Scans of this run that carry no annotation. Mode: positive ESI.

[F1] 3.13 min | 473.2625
- ABUNDANT (above 40% of base peak): 473.2696
- LESS ABUNDANT (10-40%): 59.0628 / 88.0804 / 279.0874
- LOW ABUNDANCE (below 10%): 195.0376 / 295.2011

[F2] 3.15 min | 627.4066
- ABUNDANT (above 40% of base peak): 219.1734
- LESS ABUNDANT (10-40%): 627.4043
- LOW ABUNDANCE (below 10%): 165.0914 / 166.0954 / 203.1470 / 432.3951 / 433.3958 / 434.3657

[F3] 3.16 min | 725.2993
- ABUNDANT (above 40% of base peak): 195.0363
- LOW ABUNDANCE (below 10%): 116.9689 / 531.2796

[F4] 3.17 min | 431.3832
- ABUNDANT (above 40% of base peak): 237.0839 / 431.3845
- LESS ABUNDANT (10-40%): 195.0346 / 226.1823 / 228.1947 / 244.1880
- LOW ABUNDANCE (below 10%): 93.0765 / 116.9679 / 131.0918 / 165.0898 / 173.1273 / 198.1834 / 244.2560 / 312.3024

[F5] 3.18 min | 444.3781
- ABUNDANT (above 40% of base peak): 59.0631 / 444.3817
- LESS ABUNDANT (10-40%): 324.2300
- LOW ABUNDANCE (below 10%): 59.0861 / 250.1762 / 323.2260 / 342.2410 / 384.2591 / 402.2765 / 427.1482 / 427.2990

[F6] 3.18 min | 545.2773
- ABUNDANT (above 40% of base peak): 435.1705
- LESS ABUNDANT (10-40%): 183.0400 / 229.0051 / 379.1097 / 545.2816
- LOW ABUNDANCE (below 10%): 165.0342 / 295.2195 / 483.2049

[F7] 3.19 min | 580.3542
- ABUNDANT (above 40% of base peak): 195.0361
- LESS ABUNDANT (10-40%): 116.9673 / 580.3581
- LOW ABUNDANCE (below 10%): 522.3490 / 535.2983 / 539.2229 / 545.4519 / 562.4922

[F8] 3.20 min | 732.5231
- ABUNDANT (above 40% of base peak): 732.5235
- LESS ABUNDANT (10-40%): 177.0945
- LOW ABUNDANCE (below 10%): 89.0632 / 184.0724 / 195.0456 / 221.1085 / 328.2241 / 611.4795 / 612.5007 / 652.5462 / 672.5256 / 715.5288 / 723.8811

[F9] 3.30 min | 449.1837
- ABUNDANT (above 40% of base peak): 449.1839
- LESS ABUNDANT (10-40%): 117.0098 / 243.0173 / 367.2840 / 417.1532
- LOW ABUNDANCE (below 10%): 83.0499 / 147.0201 / 149.0402 / 197.0603 / 213.0018 / 215.0862 / 323.1822 / 389.2209 / 393.0685

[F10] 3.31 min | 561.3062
- ABUNDANT (above 40% of base peak): 217.0177
- LOW ABUNDANCE (below 10%): 235.0225 / 367.2765 / 367.2972 / 501.2778 / 519.2880

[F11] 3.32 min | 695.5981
- ABUNDANT (above 40% of base peak): 351.3099 / 695.6070
- LESS ABUNDANT (10-40%): 411.0465
- LOW ABUNDANCE (below 10%): 217.0207 / 350.3097 / 355.2095 / 417.2076 / 429.0447 / 537.2957 / 635.4496 / 635.4671

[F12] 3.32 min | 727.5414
- ABUNDANT (above 40% of base peak): 667.5175
- LESS ABUNDANT (10-40%): 309.2110 / 323.2270 / 383.2466 / 443.2686 / 607.4980 / 727.5418
- LOW ABUNDANCE (below 10%): 327.2216 / 341.2368 / 401.2567 / 668.5000 / 685.5219 / 686.4944

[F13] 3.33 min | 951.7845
- ABUNDANT (above 40% of base peak): 667.5192
- LESS ABUNDANT (10-40%): 607.5007 / 951.7857
- LOW ABUNDANCE (below 10%): 309.2143 / 323.2250 / 341.2304 / 383.2573 / 891.7703 / 891.8059

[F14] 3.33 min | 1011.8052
- ABUNDANT (above 40% of base peak): 667.5181 / 1011.8129
- LESS ABUNDANT (10-40%): 727.5425
- LOW ABUNDANCE (below 10%): 309.2146 / 327.2177 / 383.2441 / 607.4862 / 685.5321 / 951.7700 / 951.8047

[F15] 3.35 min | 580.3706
- ABUNDANT (above 40% of base peak): 195.0355
- LOW ABUNDANCE (below 10%): 116.9686 / 219.1746 / 562.4842

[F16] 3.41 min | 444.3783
- ABUNDANT (above 40% of base peak): 59.0633 / 444.3789
- LESS ABUNDANT (10-40%): 324.2305
- LOW ABUNDANCE (below 10%): 250.1775 / 310.2108 / 310.2194 / 323.2238 / 342.2366 / 384.2497 / 427.3103

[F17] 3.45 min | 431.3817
- ABUNDANT (above 40% of base peak): 195.0360 / 237.0827 / 431.3838
- LESS ABUNDANT (10-40%): 116.9676 / 228.1929 / 244.1929
- LOW ABUNDANCE (below 10%): 134.9767 / 161.0360 / 163.1472 / 175.1430 / 244.2488 / 312.3021 / 349.2381 / 371.2355

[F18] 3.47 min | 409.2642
- ABUNDANT (above 40% of base peak): 349.2430
- LESS ABUNDANT (10-40%): 367.2508 / 409.2642
- LOW ABUNDANCE (below 10%): 149.0233 / 150.0268 / 167.0357 / 195.0365 / 221.1664 / 250.1739 / 251.1757 / 350.2561 / 367.2688

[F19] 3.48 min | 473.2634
- ABUNDANT (above 40% of base peak): 473.2644
- LESS ABUNDANT (10-40%): 59.0626 / 195.0375
- LOW ABUNDANCE (below 10%): 116.9692 / 237.0818 / 279.0959 / 311.0173 / 333.2684 / 413.2386 / 413.2728 / 456.2699

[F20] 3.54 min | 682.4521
- ABUNDANT (above 40% of base peak): 637.3351
- LESS ABUNDANT (10-40%): 353.1861 / 531.2697 / 581.2700 / 665.3392
- LOW ABUNDANCE (below 10%): 59.0635 / 119.0853 / 119.0930 / 237.1618 / 307.1140 / 397.2127 / 411.1736 / 429.1884 / 627.1559

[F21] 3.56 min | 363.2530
- ABUNDANT (above 40% of base peak): 327.2383 / 346.3168
- LESS ABUNDANT (10-40%): 149.0235 / 251.1248 / 346.2170
- LOW ABUNDANCE (below 10%): 328.2974

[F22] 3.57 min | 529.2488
- ABUNDANT (above 40% of base peak): 113.0955 / 529.2534
- LESS ABUNDANT (10-40%): 195.0356 / 279.1129 / 408.9329 / 417.1522 / 469.2892
- LOW ABUNDANCE (below 10%): 195.0472 / 196.0399 / 213.1641 / 215.1468 / 335.1134 / 349.2501 / 397.3871

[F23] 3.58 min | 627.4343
- ABUNDANT (above 40% of base peak): 627.4337
- LOW ABUNDANCE (below 10%): 59.0651 / 97.0718 / 237.0895 / 507.2155

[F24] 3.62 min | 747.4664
- ABUNDANT (above 40% of base peak): 506.1952 / 562.2543 / 618.3137 / 674.3734 / 747.4664
- LESS ABUNDANT (10-40%): 177.0902 / 276.0988 / 438.1956 / 456.2094 / 548.3121 / 553.2676 / 562.2815 / 687.3016 / 730.4457

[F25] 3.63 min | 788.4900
- ABUNDANT (above 40% of base peak): 788.4968
- LESS ABUNDANT (10-40%): 184.0749
- LOW ABUNDANCE (below 10%): 59.0611 / 728.4744 / 752.5325 / 771.5405

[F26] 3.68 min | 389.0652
- ABUNDANT (above 40% of base peak): 195.0364
- LESS ABUNDANT (10-40%): 116.9681 / 371.0555
- LOW ABUNDANCE (below 10%): 134.9781 / 152.9890 / 329.0073 / 389.0680

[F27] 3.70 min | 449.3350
- ABUNDANT (above 40% of base peak): 59.0628
- LESS ABUNDANT (10-40%): 195.0350 / 243.0114 / 243.0278 / 417.1688 / 431.3834
- LOW ABUNDANCE (below 10%): 151.1134 / 153.1256 / 291.2017 / 361.0876 / 372.9677 / 386.3567 / 431.0259 / 432.3366

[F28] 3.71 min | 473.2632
- ABUNDANT (above 40% of base peak): 473.2647
- LESS ABUNDANT (10-40%): 59.0624 / 195.0362 / 279.0904
- LOW ABUNDANCE (below 10%): 116.9706 / 237.0779 / 373.1790

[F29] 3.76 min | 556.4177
- ABUNDANT (above 40% of base peak): 177.0914 / 556.4228
- LESS ABUNDANT (10-40%): 539.2755
- LOW ABUNDANCE (below 10%): 133.0662 / 195.0303 / 203.1317 / 371.1986 / 371.2193 / 373.0915 / 405.2099 / 419.1915 / 496.2548 / 539.1509 / 544.2735

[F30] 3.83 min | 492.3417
- ABUNDANT (above 40% of base peak): 195.0373 / 363.1701 / 475.2962 / 492.3463
- LESS ABUNDANT (10-40%): 116.9680 / 251.0445 / 419.2203
- LOW ABUNDANCE (below 10%): 100.1119 / 134.9760 / 307.1030 / 363.1918 / 419.2493

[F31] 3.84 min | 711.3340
- ABUNDANT (above 40% of base peak): 711.3398
- LOW ABUNDANCE (below 10%): 59.0669

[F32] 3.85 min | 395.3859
- ABUNDANT (above 40% of base peak): 395.3914
- LESS ABUNDANT (10-40%): 59.0627 / 293.0108 / 294.1884 / 378.3152
- LOW ABUNDANCE (below 10%): 60.0696 / 95.0889 / 123.1171 / 146.8723

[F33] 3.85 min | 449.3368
- ABUNDANT (above 40% of base peak): 59.0636
- LESS ABUNDANT (10-40%): 195.0362 / 369.2944 / 432.2939
- LOW ABUNDANCE (below 10%): 116.9687 / 389.2122 / 431.3833

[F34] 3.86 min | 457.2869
- ABUNDANT (above 40% of base peak): 401.2246 / 457.2926
- LESS ABUNDANT (10-40%): 289.1024 / 311.0249 / 323.2227 / 337.2455 / 345.1605
- LOW ABUNDANCE (below 10%): 59.0664 / 289.1258 / 293.0044 / 341.2398 / 353.2507 / 356.2164 / 396.9784

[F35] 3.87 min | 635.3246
- ABUNDANT (above 40% of base peak): 635.3259
- LESS ABUNDANT (10-40%): 523.1938 / 579.2755
- LOW ABUNDANCE (below 10%): 59.0620 / 163.1114 / 177.1151 / 219.1759 / 279.1213 / 335.1740 / 361.0768 / 361.1013 / 467.1362 / 523.2265 / 579.2390

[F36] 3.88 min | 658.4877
- ABUNDANT (above 40% of base peak): 658.4902
- LESS ABUNDANT (10-40%): 177.0905
- LOW ABUNDANCE (below 10%): 133.0651 / 133.0816 / 149.0965 / 195.0416 / 459.2487 / 459.2683 / 459.2834 / 598.4166 / 598.4260

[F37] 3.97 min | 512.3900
- ABUNDANT (above 40% of base peak): 177.0908 / 327.1826 / 421.3624 / 477.3555 / 495.3717
- LESS ABUNDANT (10-40%): 133.0634 / 327.2044 / 361.3222 / 379.3463 / 379.3614 / 391.9760 / 431.3420 / 449.3598 / 467.3751

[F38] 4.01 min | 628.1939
- ABUNDANT (above 40% of base peak): 355.0704 / 371.1015 / 628.1915
- LESS ABUNDANT (10-40%): 223.0638 / 266.9995 / 281.0499 / 341.0158 / 429.0892 / 445.1199
- LOW ABUNDANCE (below 10%): 207.0319 / 297.0837 / 299.0621 / 593.1499 / 611.1687

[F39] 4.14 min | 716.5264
- ABUNDANT (above 40% of base peak): 716.5306
- LESS ABUNDANT (10-40%): 177.0894 / 391.2810
- LOW ABUNDANCE (below 10%): 133.0663 / 133.0813 / 149.0196 / 167.0333 / 219.1743 / 221.1154 / 279.1590 / 326.3403 / 503.2899 / 699.3988

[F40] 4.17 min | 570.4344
- ABUNDANT (above 40% of base peak): 177.0911 / 570.4363
- LESS ABUNDANT (10-40%): 371.2076
- LOW ABUNDANCE (below 10%): 133.0648 / 255.2286 / 489.4654 / 517.4576 / 535.4776 / 553.4217 / 553.4861 / 568.5918

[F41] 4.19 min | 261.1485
- ABUNDANT (above 40% of base peak): 98.9747 / 99.9751 / 159.9987 / 160.0323
- LESS ABUNDANT (10-40%): 140.0025 / 159.0011 / 159.0412 / 200.0230 / 201.0591 / 238.0259
- LOW ABUNDANCE (below 10%): 59.0662 / 201.0401

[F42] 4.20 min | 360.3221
- ABUNDANT (above 40% of base peak): 360.3217
- LESS ABUNDANT (10-40%): 163.0741
- LOW ABUNDANCE (below 10%): 69.0403 / 77.0421 / 101.0596 / 105.0328 / 145.0544 / 214.9517 / 216.9630 / 325.1933 / 343.1578

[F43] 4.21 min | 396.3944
- ABUNDANT (above 40% of base peak): 59.0628 / 149.0229 / 379.2082
- LESS ABUNDANT (10-40%): 101.0604 / 119.0703 / 261.1468
- LOW ABUNDANCE (below 10%): 57.0751 / 71.0881 / 101.0752 / 113.1349 / 121.0274 / 249.0764 / 379.3081

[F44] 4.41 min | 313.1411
- ABUNDANT (above 40% of base peak): 91.0555 / 149.0259 / 313.1392
- LESS ABUNDANT (10-40%): 119.0876 / 205.0856 / 296.1830
- LOW ABUNDANCE (below 10%): 118.0916 / 139.1150 / 159.1194 / 205.0948 / 239.0701

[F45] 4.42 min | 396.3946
- ABUNDANT (above 40% of base peak): 59.0627 / 149.0237 / 396.3922
- LESS ABUNDANT (10-40%): 249.0769 / 379.2124
- LOW ABUNDANCE (below 10%): 71.0879 / 101.0612 / 113.1338 / 261.1481 / 336.0776 / 379.2520 / 379.3076

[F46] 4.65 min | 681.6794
- ABUNDANT (above 40% of base peak): 344.3489
- LESS ABUNDANT (10-40%): 621.3151 / 681.6820
- LOW ABUNDANCE (below 10%): 343.3538 / 621.4034

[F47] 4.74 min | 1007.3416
- ABUNDANT (above 40% of base peak): 1007.3502
- LESS ABUNDANT (10-40%): 895.2303 / 951.2926
- LOW ABUNDANCE (below 10%): 479.0627 / 479.0879 / 622.3159 / 951.2069 / 1004.1411

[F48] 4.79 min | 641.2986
- ABUNDANT (above 40% of base peak): 624.3174
- LESS ABUNDANT (10-40%): 511.1888 / 512.1913 / 568.2541
- LOW ABUNDANCE (below 10%): 455.1280 / 456.1287 / 510.1865 / 567.2504 / 623.3130

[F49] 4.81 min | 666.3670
- ABUNDANT (above 40% of base peak): 621.3086 / 666.3655
- LESS ABUNDANT (10-40%): 509.1827
- LOW ABUNDANCE (below 10%): 335.1757 / 433.1524 / 453.1215 / 565.2463

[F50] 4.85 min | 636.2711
- ABUNDANT (above 40% of base peak): 619.2923
- LOW ABUNDANCE (below 10%): 265.1005 / 494.9225 / 534.9718 / 556.4318 / 565.2469 / 619.3182 / 621.3016 / 621.3218

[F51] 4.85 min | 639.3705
- ABUNDANT (above 40% of base peak): 622.3099
- LESS ABUNDANT (10-40%): 454.1263 / 509.1846 / 510.1873 / 566.2494
- LOW ABUNDANCE (below 10%): 223.0518 / 272.2094 / 279.1150 / 280.1182 / 335.1774 / 336.1807 / 453.1223 / 565.2467 / 621.3089

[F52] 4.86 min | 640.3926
- ABUNDANT (above 40% of base peak): 623.3129
- LESS ABUNDANT (10-40%): 510.1873 / 511.1903 / 567.2523
- LOW ABUNDANCE (below 10%): 223.0516 / 279.1147 / 280.1175 / 336.1796 / 337.1822 / 454.1248 / 455.1277 / 509.1834 / 566.2489 / 622.3117

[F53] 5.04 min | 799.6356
- ABUNDANT (above 40% of base peak): 799.6267
- LESS ABUNDANT (10-40%): 184.0729 / 781.5527
- LOW ABUNDANCE (below 10%): 781.6304

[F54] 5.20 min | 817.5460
- ABUNDANT (above 40% of base peak): 688.3937 / 817.5425
- LESS ABUNDANT (10-40%): 219.1745 / 576.2678 / 632.3295 / 744.4540
- LOW ABUNDANCE (below 10%): 163.1134 / 179.1083 / 364.1877 / 470.2306 / 526.2887 / 713.4918 / 757.5233 / 800.5192

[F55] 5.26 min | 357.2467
- ABUNDANT (above 40% of base peak): 348.2395 / 357.2485
- LESS ABUNDANT (10-40%): 340.3576
- LOW ABUNDANCE (below 10%): 59.0635 / 118.9148 / 162.9467 / 180.9690 / 236.2357

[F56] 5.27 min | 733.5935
- ABUNDANT (above 40% of base peak): 675.5377
- LESS ABUNDANT (10-40%): 184.0736 / 733.5881

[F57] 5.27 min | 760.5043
- ABUNDANT (above 40% of base peak): 184.0743 / 760.5061
- LESS ABUNDANT (10-40%): 700.5335 / 743.5361
- LOW ABUNDANCE (below 10%): 59.0641 / 86.1013 / 185.0775 / 225.0555 / 372.0694 / 549.4810 / 639.4685 / 725.5018 / 758.2939

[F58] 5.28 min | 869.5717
- ABUNDANT (above 40% of base peak): 675.5407
- LESS ABUNDANT (10-40%): 184.0733 / 869.5673

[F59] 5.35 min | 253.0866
- ABUNDANT (above 40% of base peak): 116.9685 / 195.0355
- LESS ABUNDANT (10-40%): 59.0631 / 253.0887
- LOW ABUNDANCE (below 10%): 88.9385 / 134.9783 / 152.9902

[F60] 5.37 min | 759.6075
- ABUNDANT (above 40% of base peak): 701.5575
- LESS ABUNDANT (10-40%): 184.0734

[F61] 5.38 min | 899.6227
- ABUNDANT (above 40% of base peak): 899.6328
- LESS ABUNDANT (10-40%): 705.5656 / 725.5449
- LOW ABUNDANCE (below 10%): 100.1114 / 184.0768 / 703.5608 / 704.5775 / 705.5850 / 723.5222 / 723.5516 / 724.5378 / 739.5143 / 795.5001 / 839.4780

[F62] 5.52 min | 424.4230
- ABUNDANT (above 40% of base peak): 59.0629
- LESS ABUNDANT (10-40%): 239.1524
- LOW ABUNDANCE (below 10%): 133.0837 / 149.0235 / 230.2455 / 325.2925 / 364.2653 / 407.3365 / 407.3863

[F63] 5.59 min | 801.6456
- ABUNDANT (above 40% of base peak): 801.6453
- LESS ABUNDANT (10-40%): 184.0728 / 742.4479
- LOW ABUNDANCE (below 10%): 429.3665 / 503.2959 / 596.4789 / 617.4543 / 618.4522 / 739.5035 / 741.4426 / 743.5377 / 783.6287 / 799.0624

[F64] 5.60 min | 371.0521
- ABUNDANT (above 40% of base peak): 116.9692 / 195.0353 / 371.0530
- LESS ABUNDANT (10-40%): 329.0096
- LOW ABUNDANCE (below 10%): 59.0647 / 59.0710 / 134.9859 / 184.8549 / 268.2581 / 268.9486 / 310.9927 / 311.0092 / 328.9886 / 353.0522

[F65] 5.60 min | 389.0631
- ABUNDANT (above 40% of base peak): 195.0363
- LESS ABUNDANT (10-40%): 116.9684 / 371.0551
- LOW ABUNDANCE (below 10%): 134.9782 / 152.9871 / 389.0653

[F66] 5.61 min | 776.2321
- ABUNDANT (above 40% of base peak): 776.2300
- LESS ABUNDANT (10-40%): 184.0735 / 281.0494 / 355.0695 / 371.1052 / 429.0936 / 445.1197 / 503.1064
- LOW ABUNDANCE (below 10%): 266.9967 / 297.0844 / 299.0686 / 341.0193 / 741.1854 / 741.2141

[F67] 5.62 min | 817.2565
- ABUNDANT (above 40% of base peak): 817.2578
- LESS ABUNDANT (10-40%): 219.1733
- LOW ABUNDANCE (below 10%): 59.0626 / 179.1074 / 184.0707 / 195.0359 / 220.1796 / 424.2242 / 429.3819 / 470.2252 / 758.4184 / 759.5635 / 785.9984 / 800.5164

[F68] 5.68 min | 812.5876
- ABUNDANT (above 40% of base peak): 754.5343
- LESS ABUNDANT (10-40%): 184.0736 / 812.5983
- LOW ABUNDANCE (below 10%): 753.4390

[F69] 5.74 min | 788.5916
- ABUNDANT (above 40% of base peak): 730.5380
- LESS ABUNDANT (10-40%): 184.0734 / 788.5903

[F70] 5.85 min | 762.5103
- ABUNDANT (above 40% of base peak): 184.0735 / 621.4863
- LESS ABUNDANT (10-40%): 704.5364
- LOW ABUNDANCE (below 10%): 577.5119 / 760.0937

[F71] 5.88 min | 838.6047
- ABUNDANT (above 40% of base peak): 780.5517
- LESS ABUNDANT (10-40%): 184.0728 / 838.6035

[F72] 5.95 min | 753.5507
- ABUNDANT (above 40% of base peak): 184.0735 / 704.5797 / 725.5544
- LESS ABUNDANT (10-40%): 542.4901 / 666.4851 / 667.4905 / 703.5643 / 703.5870 / 726.5357 / 726.5632 / 743.4605
- LOW ABUNDANCE (below 10%): 146.9849 / 619.4684 / 667.4701

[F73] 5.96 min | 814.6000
- ABUNDANT (above 40% of base peak): 756.5536
- LESS ABUNDANT (10-40%): 184.0740 / 814.6069

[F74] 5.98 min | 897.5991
- ABUNDANT (above 40% of base peak): 703.5754
- LESS ABUNDANT (10-40%): 184.0743 / 897.6022

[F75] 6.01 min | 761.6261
- ABUNDANT (above 40% of base peak): 703.5735
- LESS ABUNDANT (10-40%): 184.0737 / 761.6185

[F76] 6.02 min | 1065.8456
- ABUNDANT (above 40% of base peak): 703.5742 / 725.5559
- LESS ABUNDANT (10-40%): 184.0753 / 1065.8525
- LOW ABUNDANCE (below 10%): 542.5132 / 666.4797 / 704.5842 / 780.5386 / 783.5491 / 805.5760 / 828.5731

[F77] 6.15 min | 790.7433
- ABUNDANT (above 40% of base peak): 369.3513
- LESS ABUNDANT (10-40%): 184.0726 / 404.3882 / 732.5498 / 782.5651
- LOW ABUNDANCE (below 10%): 607.4664 / 649.5155 / 731.4565 / 756.5511 / 757.5482 / 780.5475 / 781.5538 / 783.5717 / 790.7501

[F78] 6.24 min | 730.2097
- ABUNDANT (above 40% of base peak): 184.0731
- LOW ABUNDANCE (below 10%): 125.0008 / 185.0770

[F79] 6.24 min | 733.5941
- ABUNDANT (above 40% of base peak): 184.0731 / 185.0763
- LOW ABUNDANCE (below 10%): 86.0980 / 125.0002 / 731.2003

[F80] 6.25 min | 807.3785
- ABUNDANT (above 40% of base peak): 184.0732
- LESS ABUNDANT (10-40%): 185.0760 / 804.9756
- LOW ABUNDANCE (below 10%): 86.0981 / 125.0002

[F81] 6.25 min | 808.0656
- ABUNDANT (above 40% of base peak): 184.0733
- LESS ABUNDANT (10-40%): 185.0765
- LOW ABUNDANCE (below 10%): 86.0981 / 125.0003 / 804.9744

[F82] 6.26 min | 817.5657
- ABUNDANT (above 40% of base peak): 806.5655 / 809.5801
- LESS ABUNDANT (10-40%): 184.0731 / 645.4785 / 759.5551 / 769.4636 / 807.5705 / 808.5707 / 810.5837
- LOW ABUNDANCE (below 10%): 185.0756 / 186.0776 / 623.5059 / 645.5027 / 759.5991

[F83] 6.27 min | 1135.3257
- ABUNDANT (above 40% of base peak): 732.5523 / 806.5671
- LESS ABUNDANT (10-40%): 184.0724
- LOW ABUNDANCE (below 10%): 717.5698 / 733.5565 / 754.5362 / 756.5488 / 782.5600 / 1135.3229

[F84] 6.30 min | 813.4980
- ABUNDANT (above 40% of base peak): 184.0732 / 782.5634
- LESS ABUNDANT (10-40%): 478.3307 / 496.3404 / 526.3260 / 783.5720
- LOW ABUNDANCE (below 10%): 125.0002 / 550.3218 / 599.5035 / 628.5297 / 685.4181 / 784.5662 / 785.4424 / 806.5621

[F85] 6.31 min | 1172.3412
- ABUNDANT (above 40% of base peak): 758.5643 / 780.5492 / 782.5651 / 804.5469 / 1172.3330
- LESS ABUNDANT (10-40%): 184.0730 / 732.5576 / 783.5748 / 806.5626
- LOW ABUNDANCE (below 10%): 745.4980 / 759.5678 / 770.5729 / 781.5716 / 828.5412

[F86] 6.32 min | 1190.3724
- ABUNDANT (above 40% of base peak): 782.5676
- LESS ABUNDANT (10-40%): 758.5669 / 806.5663
- LOW ABUNDANCE (below 10%): 184.0730 / 783.5671

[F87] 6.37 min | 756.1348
- ABUNDANT (above 40% of base peak): 184.0713
- LOW ABUNDANCE (below 10%): 86.0963 / 125.0010 / 733.5631 / 734.5709 / 735.5504

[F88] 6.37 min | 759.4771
- ABUNDANT (above 40% of base peak): 184.0734
- LESS ABUNDANT (10-40%): 185.0762 / 757.1346
- LOW ABUNDANCE (below 10%): 86.0981 / 125.0008 / 184.9621 / 496.3410 / 497.3442

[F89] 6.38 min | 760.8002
- ABUNDANT (above 40% of base peak): 184.0732 / 185.0760
- LESS ABUNDANT (10-40%): 186.0780 / 758.1317
- LOW ABUNDANCE (below 10%): 86.0979 / 125.0002

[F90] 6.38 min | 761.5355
- ABUNDANT (above 40% of base peak): 184.0736 / 185.0764
- LESS ABUNDANT (10-40%): 186.0780
- LOW ABUNDANCE (below 10%): 125.0003 / 187.0808 / 759.1303

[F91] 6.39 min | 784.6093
- ABUNDANT (above 40% of base peak): 184.0732
- LESS ABUNDANT (10-40%): 185.0762 / 186.0776
- LOW ABUNDANCE (below 10%): 125.0000 / 782.0564

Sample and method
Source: Homo sapiens
Study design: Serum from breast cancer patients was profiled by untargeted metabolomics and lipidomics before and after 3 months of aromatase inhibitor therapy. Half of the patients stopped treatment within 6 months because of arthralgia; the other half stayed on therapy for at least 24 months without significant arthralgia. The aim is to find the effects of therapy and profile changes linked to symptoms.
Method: positive mode
Clinical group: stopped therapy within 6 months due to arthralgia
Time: baseline
Material: serum
Treatment: before aromatase inhibitor therapy
Dataset: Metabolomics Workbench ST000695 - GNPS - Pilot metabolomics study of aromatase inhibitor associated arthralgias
